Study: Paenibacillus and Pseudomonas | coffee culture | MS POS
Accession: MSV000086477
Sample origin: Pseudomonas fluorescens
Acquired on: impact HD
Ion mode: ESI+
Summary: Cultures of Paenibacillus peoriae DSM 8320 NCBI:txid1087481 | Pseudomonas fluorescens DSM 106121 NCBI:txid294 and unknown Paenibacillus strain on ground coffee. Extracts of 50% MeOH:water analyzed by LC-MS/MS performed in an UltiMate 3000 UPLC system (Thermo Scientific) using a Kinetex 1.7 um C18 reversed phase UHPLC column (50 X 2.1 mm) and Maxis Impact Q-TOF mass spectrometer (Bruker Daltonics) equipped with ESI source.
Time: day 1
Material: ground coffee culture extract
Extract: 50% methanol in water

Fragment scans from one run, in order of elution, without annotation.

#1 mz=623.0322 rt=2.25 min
DOMINANT, over 70%: m/z 540.003; 623.032
MAJOR, 30 to 70%: m/z 477.983; 558.015
MINOR, 10 to 30%: m/z 195.059; 351.946; 393.960; 413.968; 415.963; 455.980; 475.987; 541.007
TRACE, up to 10%: m/z 289.926; 331.938

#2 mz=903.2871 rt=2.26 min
DOMINANT, over 70%: m/z 195.059
MINOR, 10 to 30%: m/z 163.006; 283.040; 325.054; 517.130
TRACE, up to 10%: m/z 138.029; 196.062; 233.021; 301.053; 326.059; 343.067; 499.120; 518.135; 551.134

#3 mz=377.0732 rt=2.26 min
DOMINANT, over 70%: m/z 195.059
MINOR, 10 to 30%: m/z 138.028; 196.062
TRACE, up to 10%: m/z 110.029; 120.040; 163.006; 230.114; 233.142; 313.088; 375.151; 377.075

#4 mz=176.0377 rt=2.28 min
DOMINANT, over 70%: m/z 120.039; 134.022
MAJOR, 30 to 70%: m/z 108.001; 133.014; 148.039; 176.039
MINOR, 10 to 30%: m/z 107.029; 132.041; 133.047; 144.045; 146.024; 147.031; 148.003; 174.059

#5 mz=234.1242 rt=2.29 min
DOMINANT, over 70%: m/z 232.073
MAJOR, 30 to 70%: m/z 122.019; 134.020; 160.042; 232.108; 234.127
MINOR, 10 to 30%: m/z 108.000; 132.920; 146.023; 148.038; 162.056; 174.023; 216.039; 216.074

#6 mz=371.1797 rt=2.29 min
DOMINANT, over 70%: m/z 147.009; 195.058
MAJOR, 30 to 70%: m/z 144.992; 177.023; 197.100
MINOR, 10 to 30%: m/z 86.047; 129.028; 147.040; 163.006; 177.071; 208.069
TRACE, up to 10%: m/z 90.007; 148.013; 149.025

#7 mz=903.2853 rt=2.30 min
DOMINANT, over 70%: m/z 195.059
MINOR, 10 to 30%: m/z 325.055; 517.132
TRACE, up to 10%: m/z 138.027; 163.006; 196.061; 217.046; 233.022; 283.040; 284.045; 301.053; 343.067; 518.132

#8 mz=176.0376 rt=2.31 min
DOMINANT, over 70%: m/z 120.039; 134.021; 176.039
MAJOR, 30 to 70%: m/z 108.000; 133.014; 148.040
MINOR, 10 to 30%: m/z 106.020; 107.029; 118.023; 130.027; 132.041; 146.023; 147.030; 174.060

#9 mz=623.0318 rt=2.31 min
DOMINANT, over 70%: m/z 540.003; 623.032
MAJOR, 30 to 70%: m/z 558.012
MINOR, 10 to 30%: m/z 195.058; 393.959; 413.966; 415.963; 455.980; 475.987; 477.981; 541.003
TRACE, up to 10%: m/z 289.924; 331.940; 351.946

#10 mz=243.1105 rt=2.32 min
DOMINANT, over 70%: m/z 83.995; 86.047; 98.930; 214.059
MAJOR, 30 to 70%: m/z 116.945; 186.061; 229.085
MINOR, 10 to 30%: m/z 107.030; 134.958; 144.043; 160.041; 184.044; 198.064; 241.079

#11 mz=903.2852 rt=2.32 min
DOMINANT, over 70%: m/z 195.058
MINOR, 10 to 30%: m/z 163.005; 325.054; 517.129
TRACE, up to 10%: m/z 196.061; 217.044; 233.018; 283.040; 301.055; 326.060; 341.050; 343.065; 499.116; 518.131

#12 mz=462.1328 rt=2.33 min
DOMINANT, over 70%: m/z 195.059; 270.056
MAJOR, 30 to 70%: m/z 288.068; 462.133
MINOR, 10 to 30%: m/z 196.063; 271.062; 416.124; 460.154; 460.190
TRACE, up to 10%: m/z 108.001; 163.005; 289.072; 459.135; 459.175

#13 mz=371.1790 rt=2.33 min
DOMINANT, over 70%: m/z 147.008; 195.059
MINOR, 10 to 30%: m/z 86.048; 138.028; 148.012; 163.007; 177.023; 197.100; 223.083; 369.135
TRACE, up to 10%: m/z 129.027; 144.993; 196.062; 208.070

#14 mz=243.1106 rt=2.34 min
DOMINANT, over 70%: m/z 83.995; 98.930; 214.060; 229.085
MAJOR, 30 to 70%: m/z 86.048; 116.943; 184.045; 186.062; 230.057
MINOR, 10 to 30%: m/z 107.028; 123.006; 144.044; 164.037; 187.070

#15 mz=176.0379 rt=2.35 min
DOMINANT, over 70%: m/z 134.022
MAJOR, 30 to 70%: m/z 108.000; 120.040; 133.014; 176.039
MINOR, 10 to 30%: m/z 106.022; 107.029; 122.019; 130.027; 132.042; 136.001; 146.024; 148.040; 174.061

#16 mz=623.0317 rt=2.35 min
DOMINANT, over 70%: m/z 540.002; 623.032
MINOR, 10 to 30%: m/z 195.059; 393.959; 413.967; 415.964; 455.981; 475.986; 477.983; 558.013
TRACE, up to 10%: m/z 289.923; 331.937; 351.947; 541.007

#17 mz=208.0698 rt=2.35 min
DOMINANT, over 70%: m/z 122.019; 208.070
MINOR, 10 to 30%: m/z 123.024; 134.021; 146.024; 147.031; 148.040; 152.034; 160.043; 162.057; 190.057
TRACE, up to 10%: m/z 133.015; 150.056; 206.091

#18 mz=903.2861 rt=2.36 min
DOMINANT, over 70%: m/z 195.059
MINOR, 10 to 30%: m/z 163.006; 283.041; 325.055; 517.130
TRACE, up to 10%: m/z 196.061; 233.023; 301.054; 326.058; 341.049; 343.065; 499.121; 515.115; 518.132

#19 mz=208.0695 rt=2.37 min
DOMINANT, over 70%: m/z 122.019; 208.070
MINOR, 10 to 30%: m/z 123.024; 134.022; 146.024; 147.031; 151.026; 152.034; 162.058
TRACE, up to 10%: m/z 148.039; 160.042; 163.028; 190.057; 206.091

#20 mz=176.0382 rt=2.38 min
DOMINANT, over 70%: m/z 120.040; 134.021
MAJOR, 30 to 70%: m/z 108.001; 133.015; 176.040
MINOR, 10 to 30%: m/z 80.984; 107.028; 130.026; 131.031; 132.041; 146.024; 147.031; 148.040; 174.060

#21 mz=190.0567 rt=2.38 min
DOMINANT, over 70%: m/z 188.078; 190.057
MAJOR, 30 to 70%: m/z 144.044
MINOR, 10 to 30%: m/z 80.983; 107.029; 109.009; 122.019; 133.014; 145.049; 146.023; 147.032; 148.039; 160.042; 172.043

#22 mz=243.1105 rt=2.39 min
DOMINANT, over 70%: m/z 108.000; 123.004; 214.061
MAJOR, 30 to 70%: m/z 86.048; 98.929; 116.944; 186.061; 229.087
MINOR, 10 to 30%: m/z 83.996; 107.030; 109.006; 122.020; 136.037; 144.044

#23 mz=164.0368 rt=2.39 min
DOMINANT, over 70%: m/z 164.038
MAJOR, 30 to 70%: m/z 120.004; 133.014; 134.021; 136.037; 146.024; 162.021
MINOR, 10 to 30%: m/z 106.023; 122.018; 126.987; 147.030; 148.039; 149.012; 162.058

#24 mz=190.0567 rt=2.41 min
DOMINANT, over 70%: m/z 144.044; 188.077
MAJOR, 30 to 70%: m/z 107.029; 146.024; 147.031; 190.057
MINOR, 10 to 30%: m/z 95.002; 108.001; 109.009; 133.013; 134.021; 148.038; 160.041; 162.058

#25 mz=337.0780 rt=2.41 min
DOMINANT, over 70%: m/z 163.006
MINOR, 10 to 30%: m/z 135.006; 147.008; 164.008
TRACE, up to 10%: m/z 82.999; 95.997; 111.001; 116.992; 119.009; 120.039; 144.992; 181.019; 195.059; 335.149

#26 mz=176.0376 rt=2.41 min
DOMINANT, over 70%: m/z 120.040; 134.022
MAJOR, 30 to 70%: m/z 108.001; 130.026; 133.014; 176.040
MINOR, 10 to 30%: m/z 103.010; 107.029; 132.042; 135.026; 146.025; 147.032; 148.040; 174.059

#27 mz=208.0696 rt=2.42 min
DOMINANT, over 70%: m/z 122.019; 208.068
MAJOR, 30 to 70%: m/z 134.021; 146.025; 151.028; 162.057
MINOR, 10 to 30%: m/z 106.021; 147.032; 147.055; 148.039; 150.058; 152.033; 160.043; 163.029

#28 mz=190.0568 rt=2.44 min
DOMINANT, over 70%: m/z 144.045; 188.077
MAJOR, 30 to 70%: m/z 107.030; 133.013; 146.024; 147.031; 190.057
MINOR, 10 to 30%: m/z 108.001; 109.009; 145.048; 148.039; 160.043; 165.022; 172.044

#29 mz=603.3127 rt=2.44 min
DOMINANT, over 70%: m/z 244.107
MINOR, 10 to 30%: m/z 147.040; 169.100; 197.100; 245.110; 407.182; 603.313
TRACE, up to 10%: m/z 136.038; 163.005; 195.059; 233.104; 261.100; 360.178; 601.238

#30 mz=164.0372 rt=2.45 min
DOMINANT, over 70%: m/z 134.021; 136.037; 146.023; 164.037
MAJOR, 30 to 70%: m/z 88.991; 95.999; 120.003; 121.035; 122.019; 122.043; 133.013; 162.022
MINOR, 10 to 30%: m/z 118.024; 147.029
